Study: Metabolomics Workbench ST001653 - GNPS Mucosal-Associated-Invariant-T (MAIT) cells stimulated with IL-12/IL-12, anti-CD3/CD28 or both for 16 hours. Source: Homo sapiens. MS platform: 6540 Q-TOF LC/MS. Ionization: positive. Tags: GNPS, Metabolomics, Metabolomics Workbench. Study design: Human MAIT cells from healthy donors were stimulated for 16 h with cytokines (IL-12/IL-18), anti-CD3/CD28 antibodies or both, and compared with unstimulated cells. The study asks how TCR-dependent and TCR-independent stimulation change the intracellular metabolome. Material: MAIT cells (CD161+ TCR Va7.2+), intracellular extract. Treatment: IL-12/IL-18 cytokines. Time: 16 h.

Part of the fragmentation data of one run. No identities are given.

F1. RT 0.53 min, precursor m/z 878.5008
++++ [over 60%]:
778.4647 831.0203
+++ [25 to 60%]:
96.1023 669.7534 783.4698 861.5308
++ [5 to 25%]:
227.7665 417.7843 669.8083 812.6085 831.0699

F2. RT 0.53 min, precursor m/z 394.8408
++++ [over 60%]:
321.3244 348.2794 359.7406
+++ [25 to 60%]:
136.0624 309.7545 340.2539 360.8589
++ [5 to 25%]:
101.1062 280.8033 303.1936 311.3074 317.1752 359.8033 377.7786
+ [up to 5%]:
139.0610 357.7867

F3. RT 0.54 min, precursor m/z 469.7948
++++ [over 60%]:
380.2385 401.2430 435.7840
+++ [25 to 60%]:
386.7918 434.7526
++ [5 to 25%]:
150.1796 283.0584 380.2939 394.3432 407.1021 407.1291 407.2421 407.2700 421.2221 423.0559 433.7418 439.0546
+ [up to 5%]:
161.0311

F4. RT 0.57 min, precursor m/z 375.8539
++++ [over 60%]:
279.8661 326.2807 329.3197
+++ [25 to 60%]:
317.8585 339.8053
++ [5 to 25%]:
218.9599 225.8502 250.0261 279.9202 289.1079 289.8079 312.0233
+ [up to 5%]:
289.1312 317.9447 329.4048

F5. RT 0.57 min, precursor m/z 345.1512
++++ [over 60%]:
96.9617 136.0597
+++ [25 to 60%]:
271.8650 282.8786
++ [5 to 25%]:
136.1128 238.0939 270.2660 273.8995 299.0585 312.1647 327.1229 336.1959
+ [up to 5%]:
97.0134 271.9146

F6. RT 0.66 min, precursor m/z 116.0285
++++ [over 60%]:
72.9373
+++ [25 to 60%]:
60.9866 71.0666 89.9381
++ [5 to 25%]:
112.0360

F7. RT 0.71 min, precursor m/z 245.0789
++++ [over 60%]:
72.9357 126.9715 129.8801 155.9063 188.9030 211.8705
+++ [25 to 60%]:
185.9060 201.8850
++ [5 to 25%]:
121.0740 155.9384 155.9611 167.0565 211.9116

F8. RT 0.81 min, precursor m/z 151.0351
++++ [over 60%]:
66.0182
+++ [25 to 60%]:
66.9311 68.0177 68.9338 68.9809 110.0094
++ [5 to 25%]:
64.9358 65.0183 84.9602 95.1174 104.9559 107.1260
+ [up to 5%]:
66.0604

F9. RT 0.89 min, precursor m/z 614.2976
++++ [over 60%]:
582.2742
+++ [25 to 60%]:
596.2898
++ [5 to 25%]:
150.0913 214.9145 504.3217 506.2306 578.7720 583.2702 584.2711 597.2830
+ [up to 5%]:
214.9601 264.0567 266.2714 530.2172 579.7119 586.0922

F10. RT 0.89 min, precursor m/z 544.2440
++++ [over 60%]:
221.1230 457.6805 544.2488
+++ [25 to 60%]:
222.1248 226.2104 478.3438 479.7573 526.2522 528.2404
++ [5 to 25%]:
84.9663 86.0575 200.2105 277.9715 383.1748 433.7550 434.8730 435.7737 457.7657 461.4169 463.9523 477.1487 479.8208 491.2350 526.3040 527.2333
+ [up to 5%]:
226.2518 261.1863 280.1148 435.8093 478.4417 479.8813 526.3623

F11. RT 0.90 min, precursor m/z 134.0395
++++ [over 60%]:
60.9868
+++ [25 to 60%]:
93.0582
++ [5 to 25%]:
64.9275 75.0005 86.0169 92.9011 116.9321 118.9179
+ [up to 5%]:
61.0289 64.9442

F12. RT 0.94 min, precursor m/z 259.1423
++++ [over 60%]:
112.1115 157.0240
+++ [25 to 60%]:
144.0633 187.0518 228.0877 257.1252
++ [5 to 25%]:
81.9948 112.8712 144.0863 157.8963 244.1222

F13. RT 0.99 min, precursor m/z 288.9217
++++ [over 60%]:
90.9756
+++ [25 to 60%]:
125.0140 263.1440
++ [5 to 25%]:
221.1273 263.1767
+ [up to 5%]:
175.0923

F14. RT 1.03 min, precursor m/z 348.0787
++++ [over 60%]:
221.0166 281.0916
+++ [25 to 60%]:
280.0911
++ [5 to 25%]:
281.7147

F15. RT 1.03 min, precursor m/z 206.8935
++++ [over 60%]:
80.9476
+++ [25 to 60%]:
82.9436
++ [5 to 25%]:
75.0900 84.0903

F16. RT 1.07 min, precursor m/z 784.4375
++++ [over 60%]:
432.6959 550.6012 610.5614 612.5599 664.5281
+++ [25 to 60%]:
432.9717 565.9216 596.0552 666.5309 725.9528 726.4780
++ [5 to 25%]:
175.7874 280.6911 298.3491 434.2056 492.4451 548.6071 548.8109 552.5984 552.7908 553.1389 554.3554 610.6588 612.6814 682.3282 726.0086
+ [up to 5%]:
402.2584 490.6908

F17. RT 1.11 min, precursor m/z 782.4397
++++ [over 60%]:
428.6928 608.5507
+++ [25 to 60%]:
72.0029 312.3266 390.2050 430.6942 432.6953 666.5182 759.4222
++ [5 to 25%]:
83.0528 183.9947 191.8301 233.8192 252.0016 254.8222 256.8200 256.8407 375.9003 432.9234 474.2272 492.6517 519.9968 552.1667 575.5436 608.6550 664.5400 672.3408 756.7271
+ [up to 5%]:
433.7961 551.4547 608.6921

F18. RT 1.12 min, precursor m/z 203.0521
++++ [over 60%]:
72.0498 157.1711
+++ [25 to 60%]:
78.7770 142.7709
++ [5 to 25%]:
116.7756 127.3391 157.2182

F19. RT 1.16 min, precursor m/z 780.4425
++++ [over 60%]:
80.9471 490.6522
+++ [25 to 60%]:
432.6902 606.5723 664.5391
++ [5 to 25%]:
111.1346 192.7901 202.2506 205.1855 215.9120 249.8140 315.3941 321.2599 426.9725 430.6918 497.2521 550.5988 564.4391 570.0108 604.5703 624.9550 666.5228 675.6285 689.6265 692.2878 725.1876 733.5131
+ [up to 5%]:
312.7789 324.3236 488.7180 606.6768 692.3335 695.8382

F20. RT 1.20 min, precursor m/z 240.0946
++++ [over 60%]:
94.0241 240.0941
+++ [25 to 60%]:
212.9926
++ [5 to 25%]:
61.9116 135.9877

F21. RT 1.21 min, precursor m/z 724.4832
++++ [over 60%]:
430.6903
+++ [25 to 60%]:
80.9487 372.7365 374.7290
++ [5 to 25%]:
207.1385 207.1535 259.0766 314.7764 316.9901 373.3365 376.3835 389.3094 435.9593 491.6508 492.6606 493.1460 522.7559 549.2753 550.5956 606.5520 608.5490 658.4769
+ [up to 5%]:
85.9537 430.7572 434.0261 435.9848 610.5572

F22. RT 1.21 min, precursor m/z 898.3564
++++ [over 60%]:
784.4353
+++ [25 to 60%]:
80.9482 782.4404
++ [5 to 25%]:
403.6901 430.6896 449.3492 548.5993 603.3911 662.5361 664.5184 666.5172 685.7855 724.4816 724.9544 725.7784 780.4369 870.0934
+ [up to 5%]:
306.7079 489.4628 779.7294 782.5347 784.5364

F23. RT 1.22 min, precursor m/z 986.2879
++++ [over 60%]:
82.9444
+++ [25 to 60%]:
80.9463
++ [5 to 25%]:
82.9774 198.8558 198.8711 419.2787 873.7717
+ [up to 5%]:
131.8661 207.1685 474.8796 499.8272 824.3601

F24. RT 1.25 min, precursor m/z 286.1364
++++ [over 60%]:
286.1367
+++ [25 to 60%]:
197.0849 215.0973 227.0989
++ [5 to 25%]:
227.1352 254.8098
+ [up to 5%]:
215.2427

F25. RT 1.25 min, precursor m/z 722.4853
++++ [over 60%]:
203.0518 490.6505
+++ [25 to 60%]:
82.9448 138.9073 196.8649 256.8193 374.7377 432.6879 604.5619
++ [5 to 25%]:
80.9461 81.0405 141.1818 198.8600 202.9301 254.8196 317.3500 326.8907 372.7318 376.7268 391.3181 405.1606 429.3623 430.6955 430.8989 431.2598 433.9695 434.6845 489.0165 489.4082 493.5971 514.1926 534.9543 546.6165 548.6091 606.5682 664.5165

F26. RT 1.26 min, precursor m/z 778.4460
++++ [over 60%]:
80.9472 254.8229 546.6132 606.5646 662.5302 664.5270
+++ [25 to 60%]:
256.8204 428.7007 430.6915 548.6064 604.5680 606.9174 722.4865 778.4402
++ [5 to 25%]:
80.9735 196.8657 394.9862 429.3178 434.6884 471.3685 486.6558 488.6508 544.6135 548.0448 548.1440 550.1808 557.8481 602.5709 604.9031 607.0281 660.5308 663.9096 665.3801 685.4018 720.4916 721.4697

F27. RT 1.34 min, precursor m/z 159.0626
++++ [over 60%]:
84.0502 84.0792 100.0742 103.0401 116.1076
++ [5 to 25%]:
81.9697 84.1063 100.1017 100.1184 103.0629 116.1191
+ [up to 5%]:
103.0919

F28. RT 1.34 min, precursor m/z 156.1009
++++ [over 60%]:
79.0214 85.0633
+++ [25 to 60%]:
70.0636
++ [5 to 25%]:
79.0479 85.0925 98.0579 106.0430
+ [up to 5%]:
79.0690

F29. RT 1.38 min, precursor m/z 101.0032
++++ [over 60%]:
60.0802
+++ [25 to 60%]:
86.0815
+ [up to 5%]:
86.1187

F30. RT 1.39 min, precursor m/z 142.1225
++++ [over 60%]:
81.0677 142.1242
++ [5 to 25%]:
81.0994 82.9428 83.1169 138.0699
